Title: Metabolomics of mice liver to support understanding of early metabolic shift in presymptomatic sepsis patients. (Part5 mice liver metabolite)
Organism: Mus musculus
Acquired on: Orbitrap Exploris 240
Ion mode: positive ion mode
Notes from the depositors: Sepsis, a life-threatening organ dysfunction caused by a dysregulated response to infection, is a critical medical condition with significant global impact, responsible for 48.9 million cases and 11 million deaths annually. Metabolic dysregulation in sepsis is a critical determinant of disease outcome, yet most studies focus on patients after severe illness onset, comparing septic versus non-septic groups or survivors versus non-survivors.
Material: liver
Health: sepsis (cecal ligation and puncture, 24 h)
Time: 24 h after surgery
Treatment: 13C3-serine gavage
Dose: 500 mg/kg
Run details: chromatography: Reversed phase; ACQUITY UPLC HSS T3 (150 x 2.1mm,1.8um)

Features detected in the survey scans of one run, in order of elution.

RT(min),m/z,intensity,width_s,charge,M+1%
7.20,806.438,4.6e5,3,-,-
7.20,733.174,3.5e5,3,-,-
7.20,888.857,3.4e5,3,-,-
7.20,806.314,3.3e5,3,-,-
7.20,646.442,2.7e5,3,-,-
7.20,322.915,1.6e5,17,-,-
7.21,839.979,9.4e5,5,-,-
7.21,698.411,6.2e5,4,3,147
7.21,710.786,5.0e5,4,-,-
7.21,560.487,5.0e5,3,3,54
7.21,687.193,4.5e5,3,-,-
7.21,792.541,3.9e5,4,-,-
7.21,711.488,3.8e5,3,-,-
7.21,164.984,1.8e5,25,-,-
7.22,686.791,1.0e6,4,-,-
7.22,756.630,9.6e5,4,-,-
7.22,686.590,9.6e5,4,-,-
7.22,756.429,8.7e5,2,-,-
7.22,686.992,8.6e5,3,-,-
7.22,770.403,7.3e5,3,2,67
7.22,630.692,7.1e5,3,-,-
7.22,857.737,6.8e5,3,1,80
7.22,756.829,6.2e5,3,-,-
7.22,686.391,6.2e5,4,1,44
7.22,756.228,5.3e5,3,-,-
7.22,273.167,4.0e5,5,-,-
7.22,572.494,3.9e5,3,-,-
7.22,560.654,3.6e5,3,-,-
7.22,572.327,3.2e5,3,-,-
7.22,643.407,2.9e5,3,-,-
7.23,897.994,5.4e5,3,-,-
7.23,117.091,2.8e5,5,-,-
7.23,207.159,2.6e5,5,-,-
7.23,211.133,2.4e5,17,-,-
7.23,197.117,2.2e5,5,-,-
7.23,111.092,1.9e5,45,-,-
7.24,827.645,1.1e6,3,1,69
7.24,870.993,7.3e5,3,-,-
7.24,710.413,6.8e5,3,-,-
7.24,709.554,6.5e5,3,-,-
7.24,673.369,5.2e5,3,3,128
7.24,818.476,5.0e5,3,3,74
7.24,839.817,4.4e5,3,-,-
7.24,812.314,4.3e5,4,-,-
7.24,831.640,4.2e5,2,-,-
7.24,741.695,3.4e5,4,-,-
7.24,101.060,3.3e5,10,-,-
7.24,836.796,2.4e5,3,-,-
7.25,155.047,1.1e6,3,-,-
7.25,712.129,1.1e6,3,-,-
7.25,638.876,1.0e6,3,2,84
7.25,711.842,1.0e6,3,-,-
7.25,746.853,6.9e5,3,-,-
7.25,711.699,6.9e5,3,-,-
7.25,746.709,6.4e5,3,-,-
7.25,871.159,6.2e5,5,-,-
7.25,747.140,5.1e5,3,-,-
7.25,127.015,4.6e5,3,-,-
7.25,746.996,4.5e5,7,-,-
7.25,746.567,4.0e5,3,-,-
7.25,871.327,4.0e5,3,-,-
7.25,812.174,3.7e5,3,-,-
7.25,113.060,3.6e5,182,-,-
7.25,842.155,3.2e5,4,-,-
7.25,812.029,2.8e5,3,-,-
7.25,871.495,2.7e5,3,-,-
7.25,304.894,1.7e5,19,-,-
7.26,829.979,6.8e5,4,-,-
7.26,780.005,4.8e5,3,-,-
7.26,818.309,2.9e5,3,2,127
7.26,910.000,2.8e5,3,-,-
7.26,88.968,1.6e5,87,-,-
7.28,88.022,8.6e5,3,-,-
7.28,179.107,7.5e5,3,-,-
7.28,151.112,6.7e5,3,-,-
7.28,392.255,4.9e5,3,-,-
7.28,181.071,4.2e5,3,-,-
7.28,861.485,3.8e5,4,-,-
7.28,90.977,2.0e5,17,-,-
7.29,171.102,6.3e5,3,-,-
7.29,223.130,4.5e5,3,-,-
7.29,202.144,4.5e5,2,-,-
7.29,183.102,3.7e5,5,-,-
7.29,123.117,3.6e5,5,-,-
7.29,169.122,2.6e5,3,-,-
7.30,225.043,8.5e5,3,-,-
7.30,684.944,4.1e5,3,-,-
7.30,837.468,2.5e5,5,-,-
7.33,101.096,1.1e6,3,-,-
7.33,155.107,9.1e5,4,-,-
7.33,781.127,8.2e5,3,-,-
7.33,774.781,7.7e5,3,-,-
7.33,195.099,4.9e5,3,-,-
7.36,734.596,1.1e6,3,-,-
7.38,839.322,1.1e6,3,-,-
7.38,903.880,5.2e5,7,-,-
7.38,787.886,4.9e5,3,-,-
7.39,783.368,1.1e6,3,-,-
7.39,89.071,1.0e6,3,-,-
7.39,839.534,1.0e6,3,-,-
7.40,758.416,1.1e6,4,-,-
7.41,866.908,8.8e5,4,-,-
7.41,95.085,8.5e5,3,-,-
7.41,775.303,4.8e5,6,-,-
7.42,920.215,1.1e6,3,-,-
7.43,800.182,6.2e5,6,-,-
7.44,826.759,9.2e5,4,-,-
7.44,767.067,8.6e5,3,-,-
7.46,839.263,7.1e5,4,-,-
7.48,890.001,1.0e6,5,-,-
7.48,870.457,9.8e5,5,-,-
7.48,828.544,7.6e5,7,-,-
7.48,746.845,7.5e5,5,-,-
7.48,203.086,7.5e5,13,-,-
7.50,964.044,9.7e5,2,-,-
7.56,212.165,1.0e6,3,-,-
7.58,158.027,1.0e6,3,-,-
7.58,236.072,7.3e5,3,-,-
7.59,151.112,3.8e5,3,-,-
7.60,347.170,9.7e5,3,-,-
7.62,185.117,3.5e5,7,-,-
7.62,104.963,2.9e5,9,-,-
7.63,461.291,7.6e5,3,-,-
7.64,505.317,7.1e5,3,-,-
7.67,205.143,1.1e6,3,-,-
7.67,186.149,5.4e5,4,-,-
7.67,205.122,4.7e5,3,-,-
7.67,187.133,3.4e5,3,-,-
7.67,201.148,3.3e5,5,-,-
7.67,169.122,3.1e5,3,-,-
7.68,337.116,6.5e5,3,-,-
7.68,315.134,6.2e5,3,-,-
7.69,163.075,9.7e5,3,-,-
7.69,384.296,6.1e5,5,-,-
7.69,367.269,4.9e5,3,-,-
7.71,322.915,2.8e5,8,-,-
7.71,161.096,2.5e5,4,-,-
7.71,257.211,2.4e5,4,-,-
7.72,217.122,1.0e6,3,-,-
7.73,245.175,2.7e5,5,-,-
7.75,199.180,4.9e5,4,-,-
7.77,242.212,9.8e5,3,-,-
7.77,177.055,9.5e5,3,-,-
7.77,227.212,6.3e5,3,-,-
7.77,249.148,6.0e5,3,-,-
7.77,95.085,5.5e5,8,-,-
7.77,235.133,4.8e5,5,-,-
7.77,123.117,2.6e5,25,-,-
7.78,109.101,1.1e6,4,-,-
7.79,255.159,4.6e5,3,-,-
7.80,195.138,3.9e5,10,-,-
7.80,241.178,3.6e5,3,-,-
7.80,217.143,2.5e5,3,-,-
7.81,346.222,8.7e5,3,-,-
7.81,155.107,5.4e5,14,-,-
7.81,219.138,3.7e5,5,-,-
7.81,269.175,2.5e5,4,-,-
7.83,225.043,8.8e5,3,-,-
7.83,221.153,1.8e5,3,-,-
7.84,237.157,7.8e5,3,-,-
7.84,170.154,7.8e5,3,-,-
7.84,240.196,4.8e5,4,-,-
7.84,241.141,4.5e5,3,-,-
7.84,215.164,3.6e5,6,-,-
7.84,183.138,3.2e5,5,-,-
7.85,265.104,9.5e5,3,-,-
7.85,308.170,5.8e5,4,-,-
7.85,141.102,1.9e5,5,-,-
7.86,237.147,4.1e5,5,-,-
7.86,442.337,3.8e5,4,-,-
7.86,102.091,3.7e5,4,-,-
7.86,185.154,2.6e5,4,-,-
7.88,199.180,2.4e5,86,-,-
7.88,281.174,2.1e5,4,-,-
7.89,534.255,1.1e6,3,-,-
7.89,348.990,6.5e5,3,-,-
7.89,350.987,6.2e5,3,-,-
7.89,98.984,5.6e5,3,-,-
7.89,254.994,5.3e5,3,-,-
7.89,176.989,4.3e5,3,-,-
7.90,244.206,3.7e5,3,-,-
7.91,376.259,1.1e6,3,-,-
7.91,167.107,2.2e5,87,-,-
7.91,207.174,1.6e5,8,-,-
7.92,197.154,3.3e5,15,-,-
7.93,202.180,8.0e5,3,-,-
7.93,179.143,1.7e5,5,-,-
7.94,242.212,3.9e5,4,-,-
7.94,266.139,3.8e5,3,-,-
7.94,269.174,1.8e5,21,-,-
7.95,761.589,3.2e5,42,-,-
7.96,396.274,3.3e5,3,-,-
7.96,664.457,1.8e5,3,-,-
7.96,183.174,1.7e5,32,-,-
7.96,141.102,1.6e5,4,-,-
7.97,97.101,5.5e5,3,-,-
7.97,85.065,1.4e5,5,-,-
7.99,309.204,5.6e5,5,-,-
7.99,177.127,4.5e5,4,-,-
7.99,277.179,3.4e5,3,-,-
